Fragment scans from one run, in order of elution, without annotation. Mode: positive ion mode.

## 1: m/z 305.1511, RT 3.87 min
<pre>
{305.152, 1.00}
{247.099, 0.05}
{233.048, 0.04}
{215.033, 0.23}
{209.077, 0.05}
{197.024, 0.13}
{181.057, 0.06}
{179.012, 0.05}
{163.123, 0.05}
{159.127, 0.06}
{151.047, 0.12}
{149.101, 0.04}
{149.066, 0.04}
{135.087, 0.04}
{121.107, 0.05}
{119.091, 0.06}
{107.092, 0.05}
{105.038, 0.13}
</pre>

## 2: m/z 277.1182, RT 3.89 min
<pre>
{277.119, 1.00}
{225.102, 0.09}
{215.031, 0.10}
{211.086, 0.30}
{177.126, 0.10}
{162.099, 0.11}
{160.120, 0.08}
{157.110, 0.07}
{149.102, 0.06}
{147.123, 0.06}
{145.106, 0.06}
{135.085, 0.10}
{131.092, 0.07}
{119.092, 0.07}
{107.053, 0.07}
{105.039, 0.06}
{95.055, 0.06}
{93.074, 0.07}
</pre>

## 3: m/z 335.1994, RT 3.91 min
<pre>
{335.199, 1.00}
{333.186, 0.09}
{333.147, 0.05}
{215.034, 0.11}
{197.019, 0.07}
{181.059, 0.08}
{159.125, 0.03}
{150.071, 0.27}
{149.067, 0.38}
{137.105, 0.03}
{135.085, 0.04}
{133.108, 0.05}
{125.103, 0.03}
{125.061, 0.03}
{109.072, 0.04}
{107.094, 0.03}
{106.041, 0.09}
{105.039, 0.18}
</pre>

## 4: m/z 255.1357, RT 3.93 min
<pre>
{215.034, 0.04}
{169.095, 0.06}
{155.115, 0.08}
{151.082, 0.07}
{150.072, 0.06}
{149.068, 1.00}
{141.098, 0.08}
{137.103, 0.07}
{133.109, 0.04}
{131.092, 0.04}
{123.087, 0.08}
{121.034, 0.12}
{109.108, 0.06}
{106.043, 0.07}
{105.039, 0.85}
{95.091, 0.09}
{95.054, 0.13}
{91.059, 0.04}
</pre>

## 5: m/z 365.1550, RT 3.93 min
<pre>
{365.160, 1.00}
{363.230, 0.28}
{363.197, 0.64}
{349.216, 0.68}
{347.203, 0.36}
{305.191, 0.16}
{251.140, 0.40}
{251.089, 0.22}
{233.083, 0.16}
{215.034, 0.26}
{197.022, 0.24}
{161.077, 0.16}
{137.066, 0.22}
{125.104, 0.31}
{123.087, 0.29}
{121.109, 0.25}
{109.070, 0.22}
{105.039, 0.18}
</pre>

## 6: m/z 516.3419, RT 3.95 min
<pre>
{462.295, 0.10}
{415.348, 0.11}
{353.264, 0.09}
{307.163, 0.09}
{306.156, 0.12}
{305.152, 1.00}
{233.091, 0.11}
{211.179, 0.12}
{177.120, 0.15}
{135.122, 0.11}
{133.093, 0.36}
{126.028, 0.18}
{124.087, 0.15}
{119.093, 0.08}
{109.107, 0.14}
{102.073, 0.15}
{89.064, 0.33}
{80.060, 0.08}
</pre>

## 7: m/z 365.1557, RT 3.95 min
<pre>
{363.232, 0.70}
{363.197, 1.00}
{349.216, 0.68}
{347.202, 0.79}
{317.107, 0.31}
{251.139, 0.55}
{249.122, 0.37}
{215.035, 0.47}
{167.120, 0.30}
{149.070, 0.38}
{145.108, 0.30}
{137.104, 0.30}
{135.088, 0.34}
{133.109, 0.43}
{123.087, 0.41}
{119.090, 0.34}
{105.038, 0.41}
{99.049, 0.35}
</pre>

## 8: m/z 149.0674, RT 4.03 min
<pre>
{149.067, 0.11}
{106.044, 0.04}
{105.040, 1.00}
{95.054, 0.29}
{91.059, 0.05}
{77.044, 0.22}
</pre>

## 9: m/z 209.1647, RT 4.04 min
<pre>
{149.067, 0.47}
{105.075, 0.04}
{105.040, 1.00}
{99.049, 0.04}
{95.054, 0.13}
</pre>

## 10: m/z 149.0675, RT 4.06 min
<pre>
{149.067, 0.11}
{106.044, 0.10}
{105.041, 1.00}
{95.054, 0.30}
{77.043, 0.21}
</pre>

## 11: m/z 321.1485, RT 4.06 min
<pre>
{321.146, 1.00}
{319.175, 0.11}
{306.219, 0.08}
{305.190, 0.09}
{303.176, 0.07}
{187.122, 0.10}
{165.137, 0.10}
{157.108, 0.09}
{151.080, 0.07}
{149.104, 0.11}
{135.087, 0.12}
{123.087, 0.19}
{123.049, 0.16}
{121.071, 0.07}
{109.073, 0.09}
{105.076, 0.08}
{105.038, 0.14}
{93.073, 0.10}
</pre>

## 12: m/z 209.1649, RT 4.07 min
<pre>
{149.068, 0.56}
{105.039, 1.00}
{95.054, 0.12}
{77.043, 0.05}
</pre>

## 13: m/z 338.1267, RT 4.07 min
<pre>
{338.127, 0.64}
{336.204, 1.00}
{335.200, 0.62}
{335.171, 0.53}
{221.125, 0.33}
{181.094, 0.45}
{175.123, 0.39}
{167.079, 0.36}
{163.082, 0.80}
{139.083, 0.49}
{125.101, 0.48}
{125.067, 0.56}
{123.086, 0.35}
{119.093, 0.54}
{111.087, 0.44}
{109.107, 0.47}
{107.091, 0.50}
{99.049, 0.38}
</pre>

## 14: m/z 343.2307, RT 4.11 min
<pre>
{233.166, 0.06}
{221.128, 0.06}
{163.084, 0.78}
{153.099, 0.08}
{149.104, 0.06}
{147.089, 0.07}
{135.088, 0.10}
{133.108, 0.06}
{125.101, 0.06}
{123.087, 0.10}
{121.107, 0.05}
{109.070, 0.06}
{107.090, 0.07}
{106.041, 0.05}
{105.039, 1.00}
{99.049, 0.05}
{95.090, 0.06}
{95.056, 0.08}
</pre>

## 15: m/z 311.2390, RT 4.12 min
<pre>
{309.182, 0.40}
{163.121, 0.14}
{156.085, 0.19}
{153.100, 0.12}
{149.103, 0.17}
{149.068, 1.00}
{147.124, 0.15}
{147.087, 0.11}
{145.110, 0.12}
{133.108, 0.11}
{125.102, 0.12}
{125.064, 0.17}
{123.086, 0.12}
{119.091, 0.13}
{108.050, 0.11}
{105.076, 0.11}
{105.039, 0.44}
{81.076, 0.12}
</pre>

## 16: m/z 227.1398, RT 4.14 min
<pre>
{163.121, 0.87}
{149.068, 0.29}
{145.108, 0.98}
{135.124, 1.00}
{121.108, 0.43}
{121.071, 0.33}
{119.093, 0.30}
{117.076, 0.34}
{107.092, 0.55}
{107.055, 0.33}
{105.075, 0.22}
{105.040, 0.44}
{95.090, 1.00}
{95.055, 0.29}
{93.075, 0.87}
{91.058, 0.28}
{81.074, 0.44}
{79.059, 0.49}
</pre>

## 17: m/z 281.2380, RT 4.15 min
<pre>
{281.239, 0.62}
{264.230, 0.15}
{263.227, 1.00}
{235.230, 0.25}
{211.088, 0.06}
{175.121, 0.05}
{171.125, 0.05}
{159.126, 0.05}
{152.137, 0.22}
{145.108, 0.08}
{133.108, 0.07}
{117.075, 0.05}
{109.072, 0.13}
{107.092, 0.10}
{105.076, 0.05}
{105.038, 0.08}
{93.074, 0.08}
{81.074, 0.05}
</pre>

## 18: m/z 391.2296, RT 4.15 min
<pre>
{391.230, 1.00}
{389.272, 0.30}
{374.225, 0.06}
{373.219, 0.17}
{359.227, 0.03}
{333.187, 0.10}
{251.137, 0.06}
{245.150, 0.03}
{227.137, 0.05}
{217.158, 0.04}
{167.076, 0.04}
{143.092, 0.04}
{125.101, 0.08}
{123.088, 0.04}
{123.047, 0.04}
{119.093, 0.04}
{109.070, 0.04}
{107.092, 0.04}
</pre>

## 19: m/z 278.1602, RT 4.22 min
<pre>
{265.109, 0.36}
{247.097, 1.00}
{229.086, 0.29}
{222.119, 0.08}
{221.117, 0.58}
{219.102, 0.16}
{211.074, 0.14}
{210.112, 0.07}
{203.106, 0.38}
{201.091, 0.15}
{193.084, 0.07}
{185.094, 0.14}
{175.074, 0.07}
{155.114, 0.24}
{137.103, 0.17}
{115.013, 0.07}
{109.107, 0.09}
{95.090, 0.16}
</pre>

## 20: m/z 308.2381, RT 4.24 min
<pre>
{308.238, 1.00}
{291.229, 0.10}
{290.226, 0.63}
{262.230, 0.11}
{192.148, 0.03}
{179.140, 0.09}
{136.082, 0.06}
{123.075, 0.03}
{122.066, 0.04}
</pre>

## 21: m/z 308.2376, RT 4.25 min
<pre>
{308.237, 1.00}
{291.229, 0.09}
{290.226, 0.64}
{262.230, 0.09}
{192.149, 0.03}
{179.139, 0.09}
{136.083, 0.06}
{123.075, 0.03}
{122.066, 0.05}
</pre>

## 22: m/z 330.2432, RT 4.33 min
<pre>
{295.205, 0.05}
{210.130, 0.04}
{209.126, 0.53}
{191.116, 0.11}
{181.130, 0.07}
{163.118, 0.08}
{155.113, 0.05}
{150.071, 0.05}
{149.066, 1.00}
{127.117, 0.11}
{125.065, 0.21}
{121.107, 0.04}
{105.039, 0.20}
</pre>

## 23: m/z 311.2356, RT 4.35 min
<pre>
{209.128, 0.17}
{189.137, 0.11}
{165.135, 0.14}
{149.102, 0.19}
{149.066, 1.00}
{137.102, 0.14}
{133.107, 0.13}
{127.117, 0.18}
{125.102, 0.22}
{125.065, 0.18}
{123.086, 0.22}
{121.106, 0.13}
{119.090, 0.12}
{109.106, 0.14}
{109.069, 0.10}
{107.090, 0.19}
{105.037, 0.42}
{97.071, 0.11}
</pre>

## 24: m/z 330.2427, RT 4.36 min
<pre>
{209.126, 0.22}
{191.115, 0.08}
{163.117, 0.04}
{150.069, 0.09}
{149.103, 0.05}
{149.066, 1.00}
{127.117, 0.06}
{125.065, 0.13}
{105.038, 0.22}
</pre>

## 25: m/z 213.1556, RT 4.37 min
<pre>
{150.069, 0.05}
{149.066, 0.35}
{106.042, 0.07}
{105.039, 1.00}
{95.055, 0.14}
{77.043, 0.09}
</pre>

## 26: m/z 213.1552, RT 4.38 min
<pre>
{150.070, 0.05}
{149.067, 0.40}
{135.122, 0.09}
{133.107, 0.04}
{107.090, 0.05}
{106.042, 0.08}
{105.038, 1.00}
{95.053, 0.23}
{93.074, 0.04}
{77.043, 0.10}
</pre>

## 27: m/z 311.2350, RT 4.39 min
<pre>
{189.135, 0.09}
{163.117, 0.10}
{149.102, 0.26}
{149.066, 1.00}
{147.124, 0.12}
{145.107, 0.12}
{137.100, 0.10}
{133.107, 0.11}
{127.119, 0.10}
{125.100, 0.23}
{125.064, 0.13}
{123.085, 0.17}
{121.106, 0.10}
{109.106, 0.12}
{109.068, 0.12}
{107.090, 0.11}
{105.038, 0.45}
{95.089, 0.09}
</pre>

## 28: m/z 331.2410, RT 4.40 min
<pre>
{209.126, 0.09}
{150.070, 0.11}
{149.066, 1.00}
{125.064, 0.05}
{105.038, 0.23}
</pre>

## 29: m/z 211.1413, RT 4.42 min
<pre>
{149.065, 0.60}
{135.123, 0.06}
{133.106, 0.10}
{119.089, 0.05}
{107.090, 0.06}
{106.043, 0.05}
{105.073, 0.05}
{105.039, 1.00}
{99.049, 0.04}
{95.054, 0.16}
{77.042, 0.09}
</pre>

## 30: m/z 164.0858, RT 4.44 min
<pre>
{106.043, 0.08}
{105.040, 1.00}
{95.053, 0.32}
{77.042, 0.22}
</pre>

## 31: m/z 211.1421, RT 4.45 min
<pre>
{149.066, 0.43}
{133.107, 0.04}
{105.038, 1.00}
{95.054, 0.12}
{77.043, 0.08}
</pre>

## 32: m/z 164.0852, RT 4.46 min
<pre>
{106.042, 0.09}
{105.039, 1.00}
{95.053, 0.32}
{77.042, 0.19}
</pre>

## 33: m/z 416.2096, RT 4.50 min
<pre>
{414.336, 0.06}
{233.110, 0.06}
{193.092, 0.05}
{150.068, 0.14}
{149.065, 1.00}
{145.057, 0.05}
{135.086, 0.04}
{133.106, 0.07}
{125.100, 0.06}
{105.038, 0.16}
{99.047, 0.06}
{95.089, 0.04}
{95.053, 0.05}
{89.063, 0.07}
</pre>

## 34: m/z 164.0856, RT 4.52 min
<pre>
{106.043, 0.07}
{105.040, 1.00}
{95.053, 0.31}
{77.042, 0.21}
</pre>

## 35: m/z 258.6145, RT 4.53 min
<pre>
{216.036, 0.05}
{215.032, 0.50}
{197.021, 0.37}
{179.009, 0.18}
{164.085, 0.04}
{163.082, 0.45}
{160.998, 0.08}
{106.041, 0.10}
{105.038, 1.00}
{95.054, 0.05}
</pre>

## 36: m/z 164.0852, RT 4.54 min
<pre>
{106.043, 0.06}
{105.039, 1.00}
{95.053, 0.30}
{77.042, 0.23}
</pre>

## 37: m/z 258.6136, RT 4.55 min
<pre>
{216.033, 0.04}
{215.031, 0.49}
{197.020, 0.34}
{179.009, 0.17}
{164.085, 0.06}
{163.082, 0.34}
{160.997, 0.08}
{106.041, 0.07}
{105.038, 1.00}
{95.053, 0.06}
</pre>

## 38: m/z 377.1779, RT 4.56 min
<pre>
{314.113, 0.04}
{313.110, 0.25}
{295.098, 0.17}
{259.117, 0.06}
{258.112, 1.00}
{215.031, 0.35}
{209.077, 0.10}
{197.019, 0.21}
{191.065, 0.04}
{179.009, 0.11}
{163.083, 0.05}
{160.999, 0.06}
{149.066, 0.07}
{105.038, 0.32}
</pre>

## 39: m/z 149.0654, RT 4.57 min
<pre>
{149.066, 0.21}
{106.041, 0.05}
{105.039, 1.00}
{95.053, 0.53}
{77.042, 0.26}
</pre>

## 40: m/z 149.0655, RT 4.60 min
<pre>
{149.065, 0.12}
{106.042, 0.11}
{105.039, 1.00}
{96.057, 0.05}
{95.053, 0.23}
{77.042, 0.32}
</pre>

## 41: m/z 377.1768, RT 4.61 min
<pre>
{313.108, 0.27}
{296.101, 0.07}
{295.097, 0.42}
{277.085, 0.09}
{259.115, 0.06}
{258.112, 1.00}
{255.064, 0.04}
{216.034, 0.04}
{215.031, 0.61}
{209.076, 0.09}
{206.096, 0.12}
{197.091, 0.23}
{197.020, 0.38}
{191.066, 0.10}
{179.009, 0.20}
{160.998, 0.09}
{145.076, 0.08}
{105.037, 0.20}
</pre>

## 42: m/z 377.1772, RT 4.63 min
<pre>
{313.108, 0.30}
{296.101, 0.07}
{295.098, 0.54}
{277.085, 0.10}
{258.112, 1.00}
{255.065, 0.04}
{233.043, 0.05}
{216.035, 0.06}
{215.031, 0.69}
{209.077, 0.12}
{206.097, 0.14}
{197.091, 0.22}
{197.020, 0.45}
{191.067, 0.12}
{179.009, 0.24}
{160.997, 0.11}
{145.075, 0.10}
{105.038, 0.25}
</pre>

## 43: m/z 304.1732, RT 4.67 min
<pre>
{295.096, 0.14}
{288.131, 0.09}
{287.129, 0.81}
{271.130, 0.19}
{269.116, 0.50}
{251.107, 0.11}
{247.095, 0.21}
{231.099, 0.31}
{229.081, 0.08}
{216.034, 0.10}
{215.031, 1.00}
{213.089, 0.15}
{198.026, 0.08}
{197.019, 0.53}
{191.066, 0.15}
{179.007, 0.31}
{160.996, 0.11}
{105.036, 0.48}
</pre>

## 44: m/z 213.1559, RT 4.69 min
<pre>
{159.121, 0.04}
{149.065, 0.48}
{135.122, 0.10}
{133.106, 0.09}
{131.089, 0.11}
{117.073, 0.06}
{107.089, 0.15}
{106.041, 0.09}
{105.073, 0.05}
{105.037, 1.00}
{95.089, 0.15}
{95.052, 0.17}
{93.073, 0.16}
{91.058, 0.22}
{81.073, 0.28}
{79.058, 0.27}
{77.041, 0.10}
{67.058, 0.06}
</pre>

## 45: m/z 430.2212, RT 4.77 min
<pre>
{427.283, 0.04}
{339.280, 0.04}
{235.140, 0.28}
{227.137, 0.06}
{193.091, 0.06}
{175.117, 0.14}
{150.068, 0.09}
{149.064, 1.00}
{133.104, 0.05}
{131.088, 0.05}
{125.101, 0.06}
{113.062, 0.05}
{105.037, 0.14}
</pre>

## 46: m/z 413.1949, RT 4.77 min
<pre>
{247.126, 0.05}
{235.138, 0.05}
{175.119, 0.09}
{163.117, 0.04}
{159.070, 0.05}
{157.107, 0.06}
{150.067, 0.12}
{149.064, 1.00}
{147.121, 0.04}
{133.106, 0.07}
{131.090, 0.05}
{125.101, 0.05}
{121.104, 0.04}
{119.090, 0.05}
{113.064, 0.08}
{105.037, 0.17}
{95.054, 0.04}
{89.064, 0.04}
</pre>

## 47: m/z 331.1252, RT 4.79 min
<pre>
{331.125, 0.25}
{150.067, 0.11}
{149.064, 1.00}
{141.095, 0.04}
{105.036, 0.29}
</pre>

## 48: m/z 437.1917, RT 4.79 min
<pre>
{437.188, 0.12}
{435.284, 0.17}
{435.249, 0.19}
{435.177, 1.00}
{377.168, 0.21}
{317.146, 0.09}
{246.149, 0.20}
{245.147, 0.20}
{235.141, 0.30}
{228.138, 0.23}
{227.134, 0.20}
{190.121, 0.10}
{189.117, 0.16}
{175.117, 0.14}
{171.107, 0.11}
{126.103, 0.10}
{125.100, 0.18}
{97.104, 0.07}
</pre>

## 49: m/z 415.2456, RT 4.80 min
<pre>
{415.247, 0.38}
{261.116, 0.13}
{259.101, 0.06}
{235.140, 0.06}
{227.134, 0.34}
{189.118, 0.47}
{171.106, 0.31}
{153.095, 0.14}
{149.063, 0.19}
{143.111, 0.07}
{135.085, 0.12}
{126.103, 0.08}
{125.100, 1.00}
{109.103, 0.06}
{107.088, 0.22}
{97.104, 0.47}
{83.088, 0.21}
{81.073, 0.06}
</pre>

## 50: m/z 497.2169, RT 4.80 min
<pre>
{497.214, 0.18}
{438.197, 0.06}
{437.191, 0.19}
{377.169, 0.12}
{317.146, 0.05}
{262.119, 0.10}
{261.118, 0.93}
{260.106, 0.17}
{259.102, 1.00}
{175.117, 0.09}
{133.105, 0.06}
{117.074, 0.05}
</pre>

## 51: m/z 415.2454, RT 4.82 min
<pre>
{415.245, 0.33}
{261.116, 0.13}
{228.136, 0.07}
{227.134, 0.38}
{190.121, 0.06}
{189.117, 0.41}
{171.107, 0.29}
{153.095, 0.12}
{149.065, 0.12}
{135.084, 0.19}
{126.102, 0.10}
{125.099, 1.00}
{107.088, 0.33}
{97.104, 0.78}
{83.088, 0.30}
{83.052, 0.06}
{81.073, 0.08}
{79.056, 0.08}
</pre>

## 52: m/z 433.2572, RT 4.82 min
<pre>
{415.245, 0.12}
{397.235, 0.10}
{246.150, 0.12}
{245.146, 1.00}
{228.139, 0.11}
{227.134, 0.88}
{190.121, 0.05}
{189.117, 0.57}
{171.107, 0.35}
{153.095, 0.11}
{135.084, 0.07}
{126.102, 0.07}
{125.100, 0.67}
{107.088, 0.09}
{97.104, 0.28}
{83.088, 0.07}
</pre>

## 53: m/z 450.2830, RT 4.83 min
<pre>
{448.284, 0.09}
{447.281, 0.12}
{447.250, 0.10}
{433.271, 0.06}
{415.246, 0.21}
{397.234, 0.21}
{333.179, 0.07}
{246.150, 0.09}
{245.145, 1.00}
{228.137, 0.13}
{227.133, 0.89}
{189.117, 0.40}
{171.107, 0.22}
{153.096, 0.08}
{149.101, 0.07}
{135.085, 0.09}
{125.099, 0.53}
{97.103, 0.21}
</pre>

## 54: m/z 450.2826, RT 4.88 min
<pre>
{416.250, 0.08}
{415.246, 0.30}
{397.233, 0.16}
{263.087, 0.05}
{246.148, 0.08}
{245.145, 0.61}
{245.076, 0.06}
{228.139, 0.15}
{227.134, 1.00}
{190.121, 0.05}
{189.117, 0.44}
{171.106, 0.25}
{153.096, 0.07}
{143.111, 0.05}
{135.085, 0.05}
{125.099, 0.45}
{107.089, 0.07}
{97.104, 0.14}
</pre>

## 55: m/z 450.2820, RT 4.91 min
<pre>
{447.287, 0.13}
{447.252, 0.18}
{416.246, 0.10}
{415.247, 0.35}
{397.232, 0.18}
{246.150, 0.15}
{245.144, 0.62}
{228.137, 0.09}
{227.134, 1.00}
{189.118, 0.39}
{171.107, 0.23}
{165.095, 0.09}
{153.096, 0.09}
{135.084, 0.12}
{125.100, 0.57}
{107.090, 0.09}
{97.104, 0.25}
{81.073, 0.07}
</pre>

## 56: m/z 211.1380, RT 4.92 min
<pre>
{150.067, 0.07}
{149.064, 0.40}
{119.088, 0.04}
{106.038, 0.07}
{105.036, 1.00}
{95.051, 0.11}
{91.056, 0.08}
{83.051, 0.04}
{81.072, 0.05}
{77.041, 0.06}
</pre>

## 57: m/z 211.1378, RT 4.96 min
<pre>
{149.063, 0.59}
{105.072, 0.04}
{105.036, 1.00}
{95.051, 0.13}
{79.057, 0.06}
{77.040, 0.09}
</pre>

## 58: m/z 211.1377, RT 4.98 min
<pre>
{151.115, 0.07}
{150.067, 0.04}
{149.063, 0.43}
{129.073, 0.04}
{119.089, 0.06}
{107.088, 0.04}
{106.041, 0.06}
{105.071, 0.08}
{105.036, 1.00}
{95.088, 0.04}
{95.051, 0.20}
{93.072, 0.06}
{91.056, 0.06}
{83.052, 0.10}
{81.073, 0.05}
{81.035, 0.08}
{79.057, 0.07}
{77.041, 0.07}
</pre>

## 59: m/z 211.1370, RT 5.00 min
<pre>
{150.063, 0.07}
{149.063, 0.47}
{111.047, 0.04}
{105.072, 0.05}
{105.036, 1.00}
{95.052, 0.26}
{91.056, 0.07}
{83.051, 0.08}
{81.072, 0.06}
{77.040, 0.07}
</pre>

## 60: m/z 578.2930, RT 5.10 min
<pre>
{575.329, 0.14}
{523.224, 0.14}
{463.204, 0.13}
{366.146, 0.07}
{365.144, 0.27}
{338.115, 0.35}
{337.111, 1.00}
{321.179, 0.07}
{267.159, 0.08}
{262.121, 0.08}
{261.154, 0.13}
{261.115, 0.49}
{204.090, 0.07}
{201.131, 0.38}
{183.121, 0.10}
{159.120, 0.14}
{143.088, 0.33}
{138.057, 0.07}
</pre>

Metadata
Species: Homo sapiens
Instrument: maXis
Preparation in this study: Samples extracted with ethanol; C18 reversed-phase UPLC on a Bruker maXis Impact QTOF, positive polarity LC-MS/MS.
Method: C18 RP-UPLC maXis Impact positive mode
Clinical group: healthy late preterm infant
Material: feces
Keywords: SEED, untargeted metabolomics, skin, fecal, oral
